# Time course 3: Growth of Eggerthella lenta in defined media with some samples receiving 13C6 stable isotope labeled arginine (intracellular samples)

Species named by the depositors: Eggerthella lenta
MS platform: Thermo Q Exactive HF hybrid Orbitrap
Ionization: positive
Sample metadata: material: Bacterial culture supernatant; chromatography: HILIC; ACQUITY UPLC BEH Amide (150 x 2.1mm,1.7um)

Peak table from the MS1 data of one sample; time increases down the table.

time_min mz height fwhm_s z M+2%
8.13 223.9881 7.2e4 19 - -
8.13 118.0808 4.2e4 4 - -
8.14 214.1121 2.7e5 6 - -
8.14 143.9592 7.5e4 24 - -
8.15 60.0446 3.8e5 10 - -
8.15 196.2202 6.3e4 40 - -
8.16 199.1305 4.5e5 4 - -
8.16 215.0430 2.8e5 2 - -
8.16 132.0656 1.6e5 7 - -
8.16 214.1156 1.6e5 11 - -
8.16 189.0692 8.4e4 2 - -
8.16 215.1089 6.9e4 7 - -
8.16 116.0771 5.2e4 3 - -
8.17 189.1234 4.5e5 3 - -
8.17 198.1768 2.2e5 2 - -
8.17 100.0217 1.3e5 3 - -
8.17 177.0694 1.3e5 3 - -
8.17 238.0741 8.7e4 5 - -
8.18 249.0170 1.8e5 7 - -
8.18 232.1408 1.5e5 3 - -
8.18 214.0604 7.4e4 5 - -
8.19 333.1482 3.5e5 3 1 -
8.19 434.0834 3.3e5 6 1 55
8.19 293.0433 3.3e5 6 - -
8.19 433.0755 2.9e5 5 - -
8.19 95.0604 1.8e5 4 - -
8.19 204.9909 1.6e5 6 - -
8.19 296.1455 1.3e5 3 - -
8.19 292.0352 1.1e5 6 - -
8.19 125.0711 1.1e5 53 - -
8.19 607.0596 8.6e4 6 - -
8.19 530.1518 8.1e4 4 - -
8.19 703.1289 7.8e4 3 - -
8.19 585.0791 7.4e4 5 - -
8.19 200.1642 6.1e4 28 - -
8.19 174.0874 5.6e4 5 - -
8.19 455.0569 5.3e4 6 - -
8.19 246.0407 4.9e4 5 - -
8.20 70.0652 6.5e5 5 - -
8.20 412.1015 6.0e5 3 1 51
8.20 164.0295 3.9e5 11 - -
8.20 119.6969 2.7e5 3 - -
8.20 120.4359 2.7e5 4 - -
8.20 304.0361 1.9e5 5 - -
8.20 103.0520 1.7e5 4 - -
8.20 98.0602 1.7e5 3 - -
8.20 228.1966 1.7e5 34 - -
8.20 114.0663 1.5e5 47 - -
8.20 416.0973 1.5e5 3 - -
8.20 75.0571 1.2e5 5 - -
8.20 97.0761 1.0e5 6 - -
8.20 248.0092 1.0e5 5 - -
8.20 85.0285 9.5e4 3 - -
8.20 224.0592 8.7e4 7 - -
8.20 200.0915 8.6e4 4 - -
8.20 130.1592 8.5e4 16 - -
8.20 217.0979 7.7e4 48 - -
8.20 606.0537 6.9e4 5 - -
8.20 438.0793 6.4e4 5 - -
8.20 608.0561 6.1e4 5 - -
8.20 609.0591 4.5e4 5 - -
8.21 265.0313 4.6e5 4 - -
8.21 214.0289 1.8e5 5 - -
8.21 197.0894 8.5e4 5 - -
8.21 203.9830 8.3e4 5 - -
8.21 103.0542 6.5e4 4 - -
8.21 159.0266 5.7e4 17 - -
8.21 183.0843 4.6e4 6 - -
8.23 214.0706 4.0e5 6 - -
8.23 102.0603 1.1e5 5 - -
8.23 606.3693 6.1e4 30 - -
8.23 142.1226 4.2e4 10 - -
8.24 182.0814 4.5e5 6 - -
8.24 198.1768 2.1e5 6 - -
8.24 142.0039 1.9e5 18 - -
8.24 192.1382 1.6e5 61 - -
8.24 184.0720 1.1e5 3 - -
8.24 215.1039 1.1e5 5 - -
8.24 146.0813 1.0e5 46 - -
8.24 456.0653 9.0e4 8 - -
8.24 175.1192 8.2e4 4 - -
8.24 214.0584 7.5e4 7 - -
8.24 134.1176 5.5e4 25 - -
8.24 158.0348 4.9e4 5 - -
8.25 147.0765 2.8e5 2 - -
8.25 169.0586 2.6e5 3 - -
8.25 148.0428 1.1e5 8 - -
8.25 158.0926 5.6e4 3 - -
8.26 120.1034 3.2e5 31 - -
8.26 214.0668 2.4e5 5 - -
8.26 158.0225 1.2e5 7 - -
8.26 213.2079 7.9e4 4 - -
8.26 214.9772 7.7e4 6 - -
8.26 280.2024 7.1e4 4 - -
8.26 132.1079 5.1e4 3 - -
8.26 111.0553 4.9e4 50 - -
8.27 122.0812 1.8e5 9 - -
8.27 128.0707 1.3e5 62 - -
8.27 232.1409 1.2e5 2 - -
8.27 161.0923 9.8e4 3 - -
8.27 180.0032 6.1e4 6 - -
8.27 234.1039 5.9e4 6 - -
8.27 78.0422 5.6e4 22 - -
8.28 157.1700 1.4e5 4 - -
8.28 214.1189 7.4e4 7 - -
8.28 134.0813 5.8e4 5 - -
8.29 224.2007 1.8e5 65 - -
8.29 241.1293 1.7e5 2 - -
8.29 213.2126 1.5e5 12 - -
8.29 219.9908 9.9e4 15 - -
8.29 214.1256 6.2e4 6 - -
8.30 214.9720 1.7e5 12 - -
8.31 77.0389 6.5e5 5 - -
8.32 200.1030 1.4e5 3 - -
8.32 218.1265 1.3e5 3 - -
8.32 239.1110 8.7e4 3 - -
8.32 241.9719 7.1e4 9 - -
8.33 76.0394 5.8e5 3 - -
8.33 158.0812 3.9e5 3 - -
8.33 196.1591 2.3e5 58 - -
8.33 197.0894 1.2e5 3 - -
8.33 213.0639 6.2e4 2 - -
8.33 192.1018 6.1e4 30 - -
8.33 197.9465 6.1e4 4 - -
8.33 195.1222 4.3e4 10 - -
8.34 214.0306 3.3e5 20 1 -
8.34 142.0976 1.1e5 4 - -
8.34 176.1048 9.1e4 3 - -
8.34 198.1950 6.4e4 15 - -
8.34 213.9745 6.3e4 36 - -
8.34 139.0868 5.8e4 4 - -
8.35 247.1289 4.0e5 3 - -
8.35 215.1044 1.0e5 8 - -
8.35 214.1326 6.6e4 6 - -
8.35 453.7855 6.2e4 18 - -
8.35 470.8120 6.1e4 21 - -
8.36 494.8121 2.7e5 19 - -
8.36 136.0619 1.6e5 31 - -
8.36 214.0600 1.1e5 13 - -
8.36 223.9881 8.5e4 30 - -
8.36 214.1224 8.0e4 5 - -
8.36 218.1534 4.7e4 20 - -
8.37 95.0492 2.8e5 43 - -
8.37 223.1660 1.5e5 4 - -
8.37 122.0965 1.1e5 18 - -
8.37 119.0855 5.5e4 4 - -
8.38 74.0601 4.9e5 4 - -
8.38 215.1048 1.0e5 9 - -
8.38 167.1543 5.2e4 21 - -
8.38 584.8587 4.5e4 4 - -
8.38 220.1703 4.4e4 21 - -
8.39 172.1334 4.9e4 25 - -
8.39 158.0344 4.5e4 7 - -
8.40 90.0550 4.3e5 2 1 -
8.40 140.9960 9.1e4 32 - -
8.41 60.0446 3.2e5 5 - -
8.41 349.0136 2.9e5 4 - -
8.41 106.0863 1.1e5 32 - -
8.41 77.0373 8.3e4 15 - -
8.41 370.9954 5.9e4 4 - -
8.42 584.3570 5.3e4 57 - -
8.42 214.0233 4.8e4 3 - -
8.42 364.9878 4.3e4 3 - -
8.43 244.1401 8.5e4 3 - -
8.44 214.1236 9.1e4 10 - -
8.45 74.0979 9.9e4 9 - -
8.45 139.9880 7.9e4 30 - -
8.45 196.1834 6.8e4 15 - -
8.45 214.0481 6.8e4 18 - -
8.45 214.2109 5.3e4 14 - -
8.46 144.9823 3.9e5 31 - -
8.46 196.1183 5.3e4 21 - -
8.46 74.0994 5.2e4 4 - -
8.46 215.0350 4.4e4 6 - -
8.46 139.9633 4.1e4 13 - -
8.48 90.0550 4.2e5 6 - -
8.48 186.9812 9.4e4 24 - -
8.48 113.9638 9.3e4 22 - -
8.48 198.1958 7.6e4 14 - -
8.48 214.1190 7.4e4 6 - -
8.48 132.1077 6.0e4 5 - -
8.48 492.8167 5.6e4 15 - -
8.48 303.8841 4.8e4 15 - -
8.48 495.8136 4.4e4 13 - -
8.49 182.9853 4.3e5 25 - -
8.49 95.0492 2.7e5 14 - -
8.49 198.1768 2.4e5 14 - -
8.49 184.9855 2.3e5 22 - -
8.49 146.9804 1.7e5 19 - -
8.49 159.9693 1.0e5 29 - -
8.49 132.1044 9.2e4 3 - -
8.49 214.0551 7.0e4 7 - -
8.49 119.0855 6.0e4 8 - -
8.49 195.1231 4.4e4 17 - -
8.50 75.0998 2.2e5 7 - -
8.50 214.1507 2.1e5 6 - -
8.50 212.0749 1.5e5 63 - -
8.50 158.0193 5.3e4 9 - -
8.50 234.1153 5.1e4 23 - -
8.50 140.9618 4.7e4 21 - -
8.50 84.0444 4.7e5 2 - -
8.50 188.0350 1.5e5 4 - -
8.50 61.0398 1.0e5 61 - -
8.50 174.1278 8.3e4 30 - -
8.50 143.9591 7.3e4 31 - -
8.50 231.1027 6.4e4 9 - -
8.50 172.0715 5.1e4 3 - -
8.52 175.1191 3.1e5 4 - -
8.52 157.1085 1.3e5 3 - -
8.52 201.0980 1.1e5 3 - -
8.52 240.1064 9.2e4 3 - -
8.52 129.1387 5.3e4 3 - -
8.52 127.0979 4.6e4 3 - -
8.53 219.1220 6.1e5 4 - -
8.53 347.0651 1.0e5 3 - -
8.53 315.1275 8.6e4 2 - -
8.54 90.0550 4.3e5 8 - -
8.54 60.0446 3.6e5 5 - -
8.54 88.0757 2.2e5 50 - -
8.54 191.0407 2.0e5 4 - -
8.54 242.0227 1.2e5 4 - -
8.54 107.0703 9.9e4 31 - -
8.54 318.1120 9.1e4 5 - -
8.54 130.0555 8.9e4 3 - -
8.54 152.0475 7.2e4 58 - -
8.54 268.9833 7.0e4 3 - -
8.54 245.9936 6.8e4 3 - -
8.54 214.2032 6.1e4 6 - -
8.55 158.1177 5.5e5 152 - -
8.55 114.0914 3.4e5 81 - -
8.55 197.1680 1.0e5 31 - -
8.55 214.0564 7.6e4 4 - -
8.55 196.1528 6.1e4 10 - -
8.55 584.8588 4.4e4 12 - -
8.56 214.0503 5.5e4 4 - -
8.56 119.0855 5.5e4 7 - -
8.57 185.0326 4.1e5 3 - -
8.57 151.0479 1.4e5 5 - -
8.57 210.0591 1.1e5 62 - -
8.57 152.0318 9.4e4 5 - -
8.57 214.0639 9.1e4 5 - -
8.57 186.1128 8.8e4 3 - -
8.57 185.1283 6.3e4 2 - -
8.57 129.0659 6.1e4 8 - -
8.58 203.1139 4.8e5 3 - -
8.58 258.1102 4.4e5 3 - -
8.58 101.0710 2.7e5 6 - -
8.58 263.1237 2.0e5 4 - -
8.58 61.0479 1.9e5 2 - -
8.58 148.0738 1.7e5 6 - -
8.58 75.0998 1.6e5 9 - -
8.58 175.1079 1.5e5 5 - -
8.58 173.0920 1.2e5 2 - -
8.58 215.1052 1.2e5 8 - -
8.58 235.0017 9.8e4 4 - -
8.58 451.0523 9.7e4 4 - -
8.58 135.0805 8.5e4 26 - -
8.58 127.0867 7.7e4 3 - -
8.58 215.1088 5.2e4 6 - -
8.58 131.0470 4.6e4 4 - -
8.58 173.1283 4.4e4 30 - -
8.59 265.0121 4.3e5 5 - -
8.59 102.0550 3.7e5 8 - -
8.59 369.0466 3.2e5 5 - -
8.59 214.1474 3.2e5 22 - -
8.59 83.0604 3.1e5 4 - -
8.59 340.0458 2.6e5 4 1 -
8.59 156.0769 2.6e5 4 - -
8.59 346.0094 2.3e5 4 - -
8.59 264.0044 2.1e5 6 - -
8.59 319.1324 2.0e5 3 - -
8.59 199.0153 1.9e5 4 - -
8.59 370.0547 1.8e5 4 - -
8.59 372.0551 1.8e5 5 - -
8.59 205.9746 1.5e5 9 - -
8.59 122.0812 1.4e5 12 - -
8.59 276.0045 1.3e5 3 - -
8.59 177.0332 1.2e5 4 - -
8.59 70.0288 1.2e5 4 - -
8.59 392.0362 1.2e5 4 - -
8.59 224.0595 1.1e5 5 - -
8.59 172.1527 6.6e4 43 - -
8.59 267.0123 6.5e4 7 - -
8.59 196.2207 6.2e4 18 - -
8.59 159.0264 6.1e4 9 - -
8.59 144.0058 6.0e4 4 - -
8.59 633.0511 5.7e4 5 - -
8.59 556.0947 5.7e4 4 - -
8.59 78.0421 5.5e4 3 - -
8.59 529.0164 5.4e4 6 - -
8.59 474.0896 5.3e4 4 - -
8.59 473.0342 4.9e4 5 - -
8.59 60.0465 4.5e4 5 - -
8.59 171.0765 4.2e4 8 - -
8.60 223.0750 3.9e5 5 - -
8.60 391.0283 1.4e5 5 - -
8.60 374.0505 6.8e4 5 - -
8.60 60.0455 6.6e4 3 - -
8.60 234.1103 6.1e4 8 - -
8.60 110.0713 4.9e4 6 - -
8.60 117.1387 4.6e4 27 - -
8.60 182.1904 4.5e4 29 - -
8.60 178.0353 4.4e4 15 - -
8.61 74.0601 2.8e5 6 - -
8.61 182.0816 1.2e5 4 - -
8.61 182.0926 7.6e4 5 - -
8.61 222.0740 6.8e4 3 - -
8.61 214.1338 5.4e4 13 - -
8.62 199.0693 2.5e5 7 1 -
8.62 286.9937 2.3e5 7 - -
8.62 214.9759 1.6e5 8 - -
8.62 213.2115 1.5e5 5 - -
8.62 142.9963 1.5e5 62 - -
8.62 196.1560 8.8e4 30 - -
8.62 394.0369 8.5e4 5 - -
8.62 214.1292 7.9e4 9 - -
8.62 142.0475 7.8e4 2 - -
8.62 215.0431 7.0e4 4 - -
8.62 60.0559 5.8e4 10 - -
8.62 217.1293 5.4e4 6 - -
8.62 288.9939 5.2e4 7 - -
8.62 139.0502 4.6e4 15 - -
8.62 134.1064 4.3e4 6 - -
8.64 214.0530 6.3e4 5 - -
8.65 214.1192 1.0e5 4 - -
8.65 196.1834 7.4e4 11 - -
8.66 150.0139 2.4e5 9 - -
8.66 198.1767 2.1e5 4 - -
8.66 196.1804 1.9e5 31 - -
8.66 313.1434 6.0e4 8 - -
8.66 136.0216 5.5e4 31 - -
8.66 414.0183 4.9e4 7 - -
8.66 220.1702 4.7e4 6 - -
8.67 70.0652 3.3e5 5 - -
8.67 196.1782 2.0e5 4 - -
8.67 133.0609 1.2e5 4 - -
8.67 132.1043 9.8e4 4 - -
8.67 214.1255 7.5e4 14 - -
8.67 200.9961 7.1e4 8 - -
8.67 132.1072 6.8e4 4 - -
8.67 118.0676 5.8e4 6 - -
8.67 116.0727 5.4e4 4 - -
8.67 217.0976 5.1e4 5 - -
8.67 196.1529 4.8e4 4 - -
8.67 492.8164 4.7e4 5 - -
8.67 207.9758 4.4e4 9 - -
8.67 204.9667 4.4e4 9 - -
8.68 60.0446 5.9e5 6 - -
8.68 227.9567 9.4e4 4 - -
8.68 231.1456 5.5e4 5 - -
8.68 172.5969 4.4e4 4 - -
8.68 470.8118 4.1e4 5 - -
8.70 218.1534 5.1e4 8 - -
8.70 214.2055 4.5e4 5 - -
8.71 77.0388 6.5e5 6 - -
8.71 148.0605 4.7e5 3 - -
8.71 196.1204 6.3e4 4 - -
8.71 103.9556 4.8e4 12 - -
8.71 273.0906 4.7e4 4 - -
8.71 228.2323 4.3e4 10 - -
8.72 74.0601 2.2e5 2 - -
8.72 75.0998 1.8e5 2 - -
8.74 214.1088 3.1e5 3 - -
8.75 176.7649 3.3e5 5 - -
8.75 74.0237 1.6e5 2 - -
8.75 271.0491 1.6e5 7 - -
8.76 98.0601 5.2e5 4 - -
8.76 87.7998 4.2e5 3 - -
8.76 131.0815 4.1e5 4 - -
8.76 102.0790 2.2e5 3 - -
8.76 200.1027 1.5e5 3 - -
8.76 118.4258 1.2e5 4 - -
8.77 96.0444 5.1e5 3 - -
8.77 87.7981 4.4e5 4 - -
8.77 142.0498 4.1e5 4 - -
8.77 131.1055 2.9e5 4 - -
8.77 84.0444 2.1e5 4 - -
8.77 68.0496 1.1e5 4 - -
8.79 175.4457 5.9e5 5 - -
8.79 158.5141 2.6e5 5 - -
8.80 176.7610 7.0e5 6 - -
8.80 175.4488 6.3e5 7 - -
8.80 159.6413 2.8e5 6 - -
8.80 95.0604 1.7e5 17 - -
8.81 85.0761 3.0e5 7 - -
8.81 167.0896 1.3e5 48 - -
8.82 146.9803 1.2e5 6 - -
8.82 120.1035 2.7e5 20 - -
8.82 124.0870 1.3e5 65 - -
8.82 197.1669 8.4e4 5 - -
8.82 136.0217 5.2e4 27 - -
8.83 90.0550 4.9e5 17 - -
8.83 203.1393 4.8e5 4 - -
8.83 214.9719 1.7e5 8 - -
8.83 213.2130 1.5e5 8 - -
8.83 133.0318 7.3e4 34 - -
8.83 131.1292 6.8e4 4 - -
8.85 106.0499 4.1e5 5 - -
8.85 111.0554 2.2e5 9 - -
8.85 198.1767 2.1e5 4 - -
